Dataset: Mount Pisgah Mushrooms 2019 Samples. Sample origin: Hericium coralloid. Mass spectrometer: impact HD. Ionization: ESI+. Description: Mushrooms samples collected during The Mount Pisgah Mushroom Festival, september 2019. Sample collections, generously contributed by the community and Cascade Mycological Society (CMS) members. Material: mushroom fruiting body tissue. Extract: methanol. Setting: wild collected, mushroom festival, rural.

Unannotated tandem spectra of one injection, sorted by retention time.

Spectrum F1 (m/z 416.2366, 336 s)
190.0326 (6)
191.0396 (5)
216.0851 (6)
246.0975 (100)
247.1013 (16)
248.1041 (2)
292.1061 (43)
293.1076 (8)

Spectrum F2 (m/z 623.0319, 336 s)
331.9424 (9)
351.9511 (5)
393.9631 (17)
413.9705 (12)
415.9669 (8)
455.9816 (14)
457.9770 (4)
475.9915 (16)
477.9861 (27)
540.0032 (79)
541.0077 (8)
558.0151 (27)
623.0311 (100)

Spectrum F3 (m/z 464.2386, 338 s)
190.0311 (12)
191.0384 (7)
264.0880 (5)
266.1063 (2)
294.1009 (100)
295.1040 (22)
296.1064 (3)
308.1167 (2)
340.1084 (65)
341.1115 (14)
418.2310 (4)

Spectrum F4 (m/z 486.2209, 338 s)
86.0669 (2)
213.0230 (3)
362.0913 (100)
363.0945 (27)
364.0992 (2)
483.3026 (2)
486.2193 (20)

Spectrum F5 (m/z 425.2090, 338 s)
145.0776 (5)
173.1118 (4)
207.0437 (5)
281.1226 (28)
282.1342 (5)
309.1242 (7)
362.2888 (4)
365.1838 (36)
366.1861 (5)
369.1439 (5)
425.2090 (100)

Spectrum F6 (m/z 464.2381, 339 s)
190.0300 (14)
191.0384 (10)
237.0956 (3)
263.0790 (3)
264.0870 (12)
265.0978 (4)
266.1020 (5)
278.0742 (3)
294.1002 (100)
295.1060 (27)
340.1080 (47)
341.1115 (15)
418.2336 (17)
419.2347 (7)

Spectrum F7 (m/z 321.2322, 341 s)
109.0387 (13)
109.0762 (5)
121.0798 (4)
123.0562 (65)
124.0612 (7)
131.0621 (4)
135.0595 (8)
137.0752 (8)
177.0334 (9)
179.1234 (100)
180.1262 (7)
193.1417 (7)
265.1659 (35)
321.2312 (46)

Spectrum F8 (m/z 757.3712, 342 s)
184.0542 (100)
232.0482 (17)
248.0386 (7)
263.2261 (6)
340.1809 (5)
342.1968 (6)
356.1752 (9)
357.1844 (6)
372.1789 (8)
386.1851 (7)
443.2200 (5)
575.5003 (67)
576.5027 (19)
757.3788 (11)

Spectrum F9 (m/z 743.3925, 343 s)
190.0311 (18)
232.0471 (9)
314.1647 (75)
315.1487 (18)
319.0829 (28)
398.1895 (14)
426.1901 (10)
443.2102 (100)
444.2061 (45)
445.2018 (12)
599.5103 (19)
600.5039 (22)
603.5312 (12)
604.5369 (11)

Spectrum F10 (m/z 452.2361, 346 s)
214.0289 (2)
328.1057 (100)
329.1091 (27)
450.3149 (3)
452.2343 (33)

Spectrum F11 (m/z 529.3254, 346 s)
216.0831 (2)
246.0981 (100)
247.1001 (10)
260.1143 (43)
261.1179 (7)
274.0923 (3)
370.2293 (53)
371.2327 (21)
384.2457 (31)
385.2513 (7)
398.2254 (4)
412.2408 (2)
527.3889 (3)

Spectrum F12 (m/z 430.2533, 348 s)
191.0389 (8)
192.0477 (4)
204.0481 (16)
205.0534 (2)
217.0566 (3)
218.0640 (8)
230.1028 (3)
260.1144 (100)
261.1188 (18)
306.1225 (65)
307.1254 (15)
308.1293 (2)
384.2462 (5)

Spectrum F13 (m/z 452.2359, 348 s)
213.0220 (2)
328.1060 (100)
329.1078 (20)
330.1161 (4)
452.2363 (22)

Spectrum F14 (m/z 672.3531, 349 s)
191.0167 (9)
248.0409 (69)
249.0462 (6)
250.0552 (8)
290.0885 (4)
301.2532 (3)
304.1090 (3)
316.1118 (3)
329.2852 (7)
330.2898 (3)
372.1729 (100)
373.1771 (25)
374.1805 (7)
575.5049 (6)

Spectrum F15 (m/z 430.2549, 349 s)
174.0791 (4)
191.0386 (11)
191.0963 (5)
192.0440 (8)
197.1148 (6)
204.0490 (10)
217.0563 (6)
218.0638 (5)
260.1151 (100)
261.1176 (14)
267.1609 (12)
306.1246 (70)
307.1254 (22)
384.2436 (22)

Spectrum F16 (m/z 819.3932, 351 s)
218.0647 (5)
230.0671 (10)
354.1978 (100)
355.2005 (24)
386.1892 (8)
400.2057 (19)
401.2095 (5)
412.1860 (19)
413.1929 (4)
432.1772 (10)
649.2616 (4)
683.2656 (4)
773.3883 (7)
819.3906 (12)

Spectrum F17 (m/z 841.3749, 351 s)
184.0527 (4)
353.9397 (5)
408.1675 (8)
422.2118 (4)
456.1818 (10)
697.4293 (5)
838.3414 (4)
839.4081 (4)
841.3754 (100)

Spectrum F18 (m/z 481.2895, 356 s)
124.9146 (4)
283.2473 (4)
355.2156 (62)
356.2202 (10)
357.2226 (5)
461.1975 (9)
481.2869 (100)

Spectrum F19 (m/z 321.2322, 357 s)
95.0586 (8)
107.0584 (9)
109.0377 (7)
119.0605 (7)
123.0567 (27)
135.0579 (11)
167.1234 (7)
179.1234 (100)
180.1259 (12)
193.1414 (8)
205.1424 (5)
265.1671 (9)
303.2198 (8)
321.2319 (39)

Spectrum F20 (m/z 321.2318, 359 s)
109.0377 (8)
121.0746 (4)
123.0562 (36)
123.0894 (4)
135.0565 (5)
161.1119 (5)
177.0351 (12)
179.1241 (100)
180.1267 (14)
263.2223 (5)
265.1684 (13)
303.2269 (4)
319.1833 (8)
321.2310 (27)

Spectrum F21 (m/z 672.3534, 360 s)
191.0155 (14)
230.0892 (19)
231.0962 (24)
232.1917 (6)
248.0401 (64)
249.0439 (9)
250.0568 (18)
325.2017 (8)
329.2868 (17)
354.2224 (22)
355.2260 (15)
372.1712 (100)
373.1774 (28)
575.5000 (22)

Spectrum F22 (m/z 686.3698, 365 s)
142.9906 (4)
191.0154 (4)
234.0631 (9)
262.0577 (31)
263.0613 (6)
264.0730 (3)
315.1469 (12)
372.1717 (3)
386.1900 (100)
387.1950 (23)
388.1919 (5)
549.2968 (3)
683.4375 (8)
684.4421 (4)

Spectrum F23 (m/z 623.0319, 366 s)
331.9431 (9)
351.9504 (6)
373.9586 (5)
393.9633 (17)
413.9708 (10)
415.9662 (13)
455.9845 (16)
457.9784 (5)
475.9894 (14)
477.9860 (30)
540.0039 (77)
541.0081 (7)
558.0153 (25)
623.0324 (100)

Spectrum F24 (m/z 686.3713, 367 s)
149.9752 (5)
191.0177 (11)
234.0576 (12)
262.0546 (43)
263.0578 (9)
264.0770 (6)
315.1538 (8)
386.1895 (100)
387.1948 (24)
474.2219 (6)
622.0325 (10)
623.0413 (6)
683.3822 (6)
683.4365 (14)

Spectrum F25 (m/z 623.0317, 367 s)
289.9335 (6)
331.9436 (10)
351.9494 (8)
393.9635 (22)
413.9702 (13)
415.9675 (13)
455.9823 (17)
457.9773 (7)
475.9902 (21)
477.9847 (31)
540.0043 (92)
541.0072 (11)
558.0153 (28)
623.0317 (100)

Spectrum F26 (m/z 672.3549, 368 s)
93.0421 (9)
191.0160 (10)
232.1914 (9)
248.0417 (42)
249.0385 (6)
250.0575 (8)
301.2549 (11)
329.2820 (19)
372.1734 (100)
373.1751 (30)
573.4796 (8)
575.5057 (40)
576.5051 (14)
577.5015 (7)

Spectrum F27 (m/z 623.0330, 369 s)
289.9326 (6)
331.9443 (10)
351.9529 (8)
393.9638 (22)
413.9719 (14)
415.9671 (10)
455.9821 (15)
457.9776 (6)
475.9891 (19)
477.9867 (32)
540.0048 (94)
541.0069 (10)
558.0164 (25)
623.0330 (100)

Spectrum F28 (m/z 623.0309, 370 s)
289.9305 (6)
331.9448 (10)
351.9527 (8)
393.9630 (22)
413.9711 (13)
415.9663 (13)
455.9803 (19)
457.9787 (7)
475.9903 (17)
477.9860 (30)
540.0034 (90)
541.0054 (11)
558.0129 (33)
623.0312 (100)

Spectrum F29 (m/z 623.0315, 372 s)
289.9330 (6)
331.9438 (10)
351.9528 (6)
373.9570 (5)
393.9645 (18)
413.9712 (14)
415.9658 (14)
455.9825 (19)
475.9892 (20)
477.9865 (32)
540.0037 (88)
541.0029 (9)
558.0162 (27)
623.0312 (100)

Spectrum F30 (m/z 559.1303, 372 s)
176.0454 (2)
181.0607 (2)
276.1543 (1)
281.0388 (2)
286.0032 (1)
357.0550 (2)
557.3214 (1)
559.1306 (100)

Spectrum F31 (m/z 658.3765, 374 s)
123.0165 (11)
184.9597 (4)
204.0470 (7)
234.0611 (63)
235.0665 (16)
236.0746 (7)
358.1924 (100)
359.1970 (23)
399.2918 (4)
655.3186 (5)

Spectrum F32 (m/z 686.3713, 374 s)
176.0434 (10)
191.0127 (11)
234.0613 (5)
262.0577 (22)
264.0783 (5)
297.1416 (6)
315.1494 (12)
340.1920 (9)
358.2066 (11)
386.1891 (100)
387.1930 (25)
622.0324 (6)
683.4394 (16)
684.4328 (12)

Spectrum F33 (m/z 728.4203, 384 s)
192.0467 (5)
258.0992 (4)
276.1110 (5)
304.1049 (16)
315.1481 (19)
372.1708 (18)
382.2326 (15)
383.2332 (9)
400.2434 (8)
428.2385 (100)
429.2438 (33)
430.2427 (8)
682.4116 (9)
683.4171 (5)

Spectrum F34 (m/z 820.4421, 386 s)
262.0576 (4)
337.2648 (44)
338.2675 (15)
357.9212 (5)
358.1905 (6)
386.1889 (100)
387.1932 (31)
428.2353 (5)
575.4948 (4)

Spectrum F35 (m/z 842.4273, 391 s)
172.0980 (5)
184.0560 (8)
194.9827 (5)
227.0607 (14)
337.2672 (5)
377.2552 (5)
408.1728 (100)
409.1764 (32)
431.1570 (9)
439.2151 (8)
457.2295 (51)
458.2311 (11)
459.2317 (8)
842.4269 (20)

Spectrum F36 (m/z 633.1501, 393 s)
86.0649 (3)
133.9936 (3)
176.0441 (3)
184.9620 (5)
283.0362 (3)
357.0613 (4)
633.1512 (100)

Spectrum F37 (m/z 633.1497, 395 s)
133.9946 (1)
355.0629 (3)
357.0597 (2)
621.1157 (1)
631.4573 (2)
633.1481 (100)

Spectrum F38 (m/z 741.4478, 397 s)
109.0739 (8)
124.9130 (9)
142.9254 (9)
184.0553 (7)
461.2033 (32)
598.4868 (7)
599.5004 (29)
600.5058 (13)
601.5219 (14)
603.5353 (24)
604.5333 (27)
738.6273 (7)
739.4167 (7)
741.4452 (100)

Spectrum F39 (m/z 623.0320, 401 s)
289.9313 (5)
331.9439 (11)
351.9501 (8)
393.9626 (17)
413.9725 (14)
415.9672 (12)
455.9838 (15)
457.9778 (5)
475.9901 (23)
477.9856 (37)
540.0045 (93)
541.0045 (10)
558.0141 (33)
623.0316 (100)

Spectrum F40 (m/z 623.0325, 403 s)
289.9326 (8)
331.9427 (7)
351.9506 (9)
393.9646 (19)
413.9704 (12)
415.9667 (10)
455.9817 (19)
457.9792 (6)
475.9881 (17)
477.9862 (38)
540.0037 (90)
541.0092 (13)
558.0143 (32)
623.0330 (100)

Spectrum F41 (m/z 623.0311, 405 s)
289.9305 (6)
331.9437 (10)
351.9534 (10)
393.9629 (20)
413.9702 (13)
415.9658 (9)
455.9824 (17)
457.9763 (5)
475.9899 (16)
477.9847 (36)
540.0045 (100)
541.0063 (10)
558.0159 (27)
623.0323 (99)

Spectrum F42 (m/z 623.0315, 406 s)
289.9325 (9)
331.9443 (9)
351.9512 (8)
393.9636 (23)
413.9717 (12)
415.9652 (10)
455.9840 (19)
457.9781 (8)
475.9886 (16)
477.9868 (40)
540.0044 (89)
541.0057 (10)
558.0146 (30)
623.0315 (100)

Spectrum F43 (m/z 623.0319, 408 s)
289.9311 (4)
331.9448 (6)
351.9495 (5)
393.9618 (14)
413.9737 (12)
415.9669 (8)
455.9826 (16)
457.9769 (5)
475.9889 (16)
477.9848 (32)
540.0038 (83)
541.0035 (11)
558.0153 (25)
623.0319 (100)

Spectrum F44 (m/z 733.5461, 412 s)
125.1103 (4)
176.0400 (3)
184.0561 (13)
184.9617 (7)
437.2037 (5)
446.8021 (3)
573.4826 (4)
575.5001 (15)
576.5088 (11)
577.5059 (3)
597.4850 (3)
619.4656 (3)
733.5479 (100)

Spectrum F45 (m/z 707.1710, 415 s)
86.0678 (6)
225.0296 (1)
284.7998 (1)
287.0042 (1)
356.0771 (1)
357.0610 (1)
359.0578 (1)
373.0881 (1)
431.0780 (1)
608.3956 (1)
622.0348 (1)
705.5065 (1)
705.5864 (1)
707.1702 (100)

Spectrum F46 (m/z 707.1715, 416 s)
86.0688 (4)
95.0566 (3)
176.0468 (2)
190.8815 (2)
192.9936 (4)
299.0492 (2)
300.2729 (2)
357.0663 (3)
495.2953 (2)
613.4946 (2)
663.4442 (2)
705.4892 (4)
705.5351 (3)
707.1714 (100)

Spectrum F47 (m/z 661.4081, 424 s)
133.0611 (5)
217.0309 (9)
218.0587 (7)
321.2356 (7)
322.2318 (9)
323.1558 (7)
324.1485 (5)
341.1618 (81)
342.1617 (16)
343.2154 (100)
344.2144 (22)
607.3814 (5)
659.4885 (6)
661.4106 (17)

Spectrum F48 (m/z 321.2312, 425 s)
85.0342 (3)
109.0371 (8)
123.0549 (19)
135.0601 (4)
165.1435 (3)
179.1231 (100)
180.1271 (19)
265.1661 (6)
303.2214 (4)
319.2895 (8)
321.2293 (37)

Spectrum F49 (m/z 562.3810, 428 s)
86.0678 (100)
105.0428 (4)
184.8680 (4)
281.2807 (5)
282.2674 (17)
299.2915 (5)
310.2978 (13)
341.2080 (4)
363.1823 (4)
499.2709 (6)
559.3820 (11)
559.5153 (51)
560.4033 (4)
560.5143 (18)

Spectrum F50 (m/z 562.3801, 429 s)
86.0682 (100)
87.0701 (3)
88.0852 (4)
184.9549 (3)
281.2819 (3)
282.2690 (17)
299.2989 (4)
309.3135 (3)
310.2991 (25)
311.3017 (3)
327.3211 (3)
559.3766 (6)
559.5148 (33)
560.5166 (17)

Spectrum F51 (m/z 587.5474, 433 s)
69.0399 (2)
123.0230 (3)
146.8898 (3)
172.0773 (2)
184.8716 (3)
256.8992 (2)
485.4316 (2)
558.0095 (4)
585.4852 (3)
587.5475 (100)

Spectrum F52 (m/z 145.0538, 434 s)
62.8991 (10)
98.0689 (5)
121.9425 (4)
128.0257 (100)
129.0228 (15)
131.9399 (4)
145.0534 (27)

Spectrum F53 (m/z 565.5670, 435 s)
86.0685 (15)
176.0443 (4)
281.2845 (17)
282.2667 (100)
283.2686 (21)
299.2943 (29)
300.2953 (9)
309.3180 (20)
310.3008 (88)
311.3016 (22)
327.3243 (11)
328.3300 (4)
563.3829 (6)
565.5670 (12)

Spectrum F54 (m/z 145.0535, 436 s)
62.8975 (6)
84.0516 (4)
121.9397 (15)
128.0247 (100)
129.0227 (19)
145.0519 (22)

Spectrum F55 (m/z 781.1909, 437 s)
120.9401 (1)
176.0464 (2)
184.0545 (16)
207.9800 (7)
223.0469 (2)
355.0645 (2)
365.1100 (1)
371.0925 (2)
597.4924 (1)
599.5098 (2)
777.5684 (1)
778.5750 (1)
779.5016 (2)
781.1897 (100)

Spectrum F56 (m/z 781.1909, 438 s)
120.9424 (6)
140.0452 (3)
176.0440 (4)
184.0545 (36)
207.9809 (8)
355.0661 (4)
356.0631 (4)
437.0939 (3)
598.4871 (3)
777.5965 (4)
778.5679 (3)
779.5410 (3)
779.5977 (4)
781.1907 (100)

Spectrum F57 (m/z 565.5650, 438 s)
86.0675 (4)
176.0479 (3)
281.2823 (19)
282.2672 (100)
283.2699 (19)
299.2930 (22)
300.2990 (6)
309.3156 (22)
310.3007 (91)
311.3038 (26)
312.3094 (3)
327.3269 (23)
328.3274 (7)
565.5651 (7)

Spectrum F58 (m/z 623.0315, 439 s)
289.9308 (5)
331.9478 (8)
351.9499 (5)
393.9633 (18)
413.9683 (13)
415.9634 (11)
455.9828 (11)
457.9813 (6)
475.9869 (17)
477.9839 (27)
540.0040 (83)
541.0035 (8)
558.0146 (24)
623.0308 (100)

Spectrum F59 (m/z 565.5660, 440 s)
86.0684 (3)
281.2829 (17)
282.2666 (100)
283.2711 (25)
284.2785 (4)
299.2936 (25)
300.2966 (6)
309.3146 (16)
310.3004 (98)
311.3025 (21)
327.3261 (26)
328.3299 (8)
563.3786 (2)
565.5666 (7)

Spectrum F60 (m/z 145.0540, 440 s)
62.9002 (5)
101.0134 (5)
121.9418 (11)
128.0258 (100)
129.0241 (17)
145.0533 (31)

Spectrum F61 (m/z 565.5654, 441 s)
281.2825 (22)
282.2674 (97)
283.2700 (22)
299.2948 (20)
300.2968 (5)
309.3154 (21)
310.2999 (100)
311.3033 (26)
312.3051 (3)
327.3253 (27)
328.3290 (4)
547.5598 (3)
565.5636 (8)

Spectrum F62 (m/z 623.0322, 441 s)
289.9304 (5)
331.9440 (7)
351.9497 (6)
360.2049 (11)
393.9645 (12)
413.9724 (8)
415.9685 (8)
455.9795 (11)
475.9882 (13)
477.9861 (25)
540.0045 (82)
541.0065 (8)
558.0132 (25)
623.0308 (100)

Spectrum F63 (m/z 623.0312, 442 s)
331.9416 (8)
351.9491 (6)
353.9482 (5)
393.9630 (16)
413.9733 (10)
415.9648 (14)
455.9804 (14)
457.9780 (6)
475.9912 (17)
477.9854 (35)
540.0043 (82)
541.0034 (11)
558.0108 (30)
623.0309 (100)

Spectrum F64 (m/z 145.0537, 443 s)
62.8977 (15)
101.0118 (7)
128.0248 (100)
129.0242 (22)
131.9357 (4)
145.0534 (18)

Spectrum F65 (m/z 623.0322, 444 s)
331.9445 (9)
351.9545 (8)
393.9629 (14)
395.9565 (7)
413.9726 (12)
415.9651 (12)
455.9854 (16)
475.9905 (22)
477.9872 (32)
540.0033 (94)
541.0069 (6)
558.0150 (29)
621.4134 (5)
623.0315 (100)

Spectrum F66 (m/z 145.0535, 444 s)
62.8986 (10)
101.0099 (7)
105.0203 (4)
121.9394 (4)
128.0254 (100)
129.0270 (15)
130.0174 (6)
145.0546 (25)

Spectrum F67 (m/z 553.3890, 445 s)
122.0726 (8)
123.0581 (5)
123.0936 (5)
176.0452 (7)
184.9625 (8)
282.2671 (5)
284.8009 (6)
300.2738 (6)
313.1693 (89)
314.1744 (21)
550.6263 (67)
551.3531 (100)
551.6321 (36)
553.3869 (37)

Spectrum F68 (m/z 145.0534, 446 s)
64.8996 (4)
77.0091 (6)
82.0362 (4)
101.0122 (8)
105.0162 (7)
119.0230 (4)
128.0259 (100)
129.0250 (20)
130.0144 (7)
145.0539 (36)

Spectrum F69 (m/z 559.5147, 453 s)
86.0667 (12)
122.0715 (5)
176.0470 (7)
184.8728 (5)
184.9628 (7)
221.0622 (5)
253.1158 (5)
557.4023 (5)
557.4391 (21)
559.5151 (100)

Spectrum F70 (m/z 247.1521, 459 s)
80.9160 (5)
107.0338 (5)
124.0624 (100)
125.0648 (15)
148.0672 (14)
183.9602 (5)

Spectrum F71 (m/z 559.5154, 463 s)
86.0669 (8)
176.0455 (10)
184.9614 (5)
195.0825 (4)
218.0575 (5)
261.0226 (4)
295.1741 (4)
341.1949 (4)
441.2940 (4)
501.4550 (7)
557.2939 (6)
557.4373 (19)
557.4957 (5)
559.5150 (100)

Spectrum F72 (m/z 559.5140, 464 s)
80.9193 (4)
86.0664 (13)
162.0273 (5)
176.0490 (5)
184.9581 (6)
557.4380 (20)
557.4881 (8)
559.5164 (100)

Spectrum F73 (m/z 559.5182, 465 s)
86.0693 (6)
107.9428 (4)
123.0179 (4)
162.0303 (4)
176.0442 (6)
184.8704 (4)
184.9615 (6)
237.0894 (4)
251.0734 (4)
557.4374 (22)
559.5132 (100)

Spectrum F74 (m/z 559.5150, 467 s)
86.0661 (4)
158.9406 (3)
174.0439 (4)
175.0401 (7)
176.0459 (5)
179.0091 (5)
184.9625 (7)
281.1316 (4)
346.8689 (3)
346.9615 (4)
557.4343 (6)
559.5164 (100)

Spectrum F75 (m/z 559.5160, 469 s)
107.9441 (4)
162.0318 (6)
176.0479 (4)
184.8714 (9)
184.9614 (9)
309.1521 (4)
311.1727 (4)
557.4420 (11)
559.5137 (100)

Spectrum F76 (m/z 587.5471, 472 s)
86.0675 (3)
133.9957 (5)
162.0292 (5)
176.0462 (4)
184.8714 (3)
184.9619 (4)
191.0103 (3)
192.9913 (3)
204.0465 (3)
437.1907 (5)
558.0184 (3)
585.3651 (4)
585.5142 (3)
587.5469 (100)

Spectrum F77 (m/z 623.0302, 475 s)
125.9671 (8)
184.9627 (6)
289.9312 (9)
331.9427 (10)
351.9498 (7)
393.9598 (15)
413.9744 (12)
415.9684 (10)
455.9826 (11)
475.9873 (11)
477.9855 (35)
540.0028 (86)
558.0135 (30)
623.0304 (100)

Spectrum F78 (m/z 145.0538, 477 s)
62.8970 (14)
64.8940 (7)
101.0116 (4)
103.9270 (6)
121.9415 (9)
128.0260 (100)
129.0224 (10)
130.0161 (6)
131.9370 (8)
133.9358 (6)
145.0532 (24)

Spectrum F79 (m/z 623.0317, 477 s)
184.9617 (7)
290.9176 (8)
331.9428 (7)
351.9523 (9)
393.9640 (17)
415.9684 (12)
455.9857 (19)
457.9778 (7)
475.9921 (18)
477.9851 (26)
540.0029 (90)
541.0045 (9)
558.0162 (20)
623.0301 (100)

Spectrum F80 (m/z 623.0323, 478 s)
176.0464 (8)
331.9398 (8)
351.9494 (11)
393.9657 (19)
395.9629 (5)
413.9701 (6)
415.9655 (11)
455.9840 (11)
475.9893 (13)
477.9828 (35)
540.0016 (100)
541.0024 (11)
558.0155 (22)
623.0304 (79)

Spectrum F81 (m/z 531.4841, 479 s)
90.9431 (5)
123.0152 (6)
148.9599 (4)
160.0126 (5)
176.0465 (6)
184.9621 (9)
192.9875 (4)
209.0660 (5)
295.9986 (5)
365.1039 (8)
487.3389 (4)
529.4071 (9)
531.4833 (100)

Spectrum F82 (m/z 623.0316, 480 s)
331.9473 (8)
393.9695 (14)
413.9695 (11)
415.9670 (12)
455.9838 (16)
457.9742 (6)
475.9883 (12)
477.9844 (28)
540.0041 (85)
541.0005 (7)
558.0134 (22)
621.3431 (6)
621.4226 (5)
623.0311 (100)

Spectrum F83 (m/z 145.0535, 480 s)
62.8969 (13)
64.8956 (7)
91.0248 (6)
101.0109 (6)
105.0223 (5)
121.9414 (10)
123.9395 (8)
128.0256 (100)
129.0259 (26)
130.0167 (5)
131.9381 (11)
145.0503 (16)

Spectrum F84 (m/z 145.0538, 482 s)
62.8972 (9)
77.0092 (10)
121.9425 (16)
123.9390 (4)
128.0247 (100)
129.0225 (22)
130.0165 (6)
131.9374 (8)
145.0535 (26)

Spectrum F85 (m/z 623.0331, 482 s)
176.0486 (9)
289.9266 (10)
331.9386 (11)
349.9563 (8)
393.9638 (23)
413.9723 (11)
415.9645 (22)
455.9819 (19)
475.9837 (12)
477.9849 (42)
540.0028 (92)
541.0057 (9)
558.0152 (22)
623.0326 (100)

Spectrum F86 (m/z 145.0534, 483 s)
62.8980 (14)
64.8954 (4)
74.9948 (4)
91.0258 (4)
101.0139 (5)
116.9481 (4)
121.9417 (18)
123.9387 (7)
128.0253 (100)
129.0254 (23)
131.9374 (7)
145.0536 (17)

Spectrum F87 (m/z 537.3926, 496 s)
105.0421 (4)
133.9969 (5)
176.0459 (6)
184.9607 (18)
192.9860 (5)
282.2661 (16)
283.2686 (7)
299.2936 (6)
311.2885 (4)
408.7755 (4)
499.2637 (4)
500.2720 (4)
535.2805 (6)
537.3924 (100)

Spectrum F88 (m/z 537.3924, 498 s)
133.9948 (6)
162.0296 (3)
179.0122 (3)
184.9604 (11)
218.0561 (3)
242.9259 (3)
256.2561 (4)
281.2766 (4)
282.2648 (17)
283.2705 (5)
299.2918 (3)
311.2814 (4)
381.7924 (3)
537.3925 (100)

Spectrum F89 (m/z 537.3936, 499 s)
175.0136 (2)
176.0086 (2)
176.0491 (3)
179.0097 (4)
184.9601 (7)
242.9213 (2)
256.2462 (2)
281.2826 (2)
282.2658 (10)
283.2666 (3)
299.2914 (2)
311.2921 (2)
341.1389 (2)
537.3931 (100)

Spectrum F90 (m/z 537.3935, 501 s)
133.9931 (1)
161.9927 (1)
162.0293 (3)
176.0439 (2)
184.9621 (4)
191.0064 (2)
281.2831 (2)
282.2695 (10)
283.2698 (4)
311.2911 (2)
369.1965 (2)
499.2704 (3)
535.2992 (2)
537.3931 (100)

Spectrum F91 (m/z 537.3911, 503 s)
133.9947 (11)
162.0276 (11)
176.0469 (13)
184.8719 (7)
184.9608 (14)
281.2907 (7)
282.2687 (40)
283.2714 (9)
299.2943 (17)
363.7857 (8)
369.1962 (7)
499.2700 (7)
535.3170 (11)
537.3919 (100)
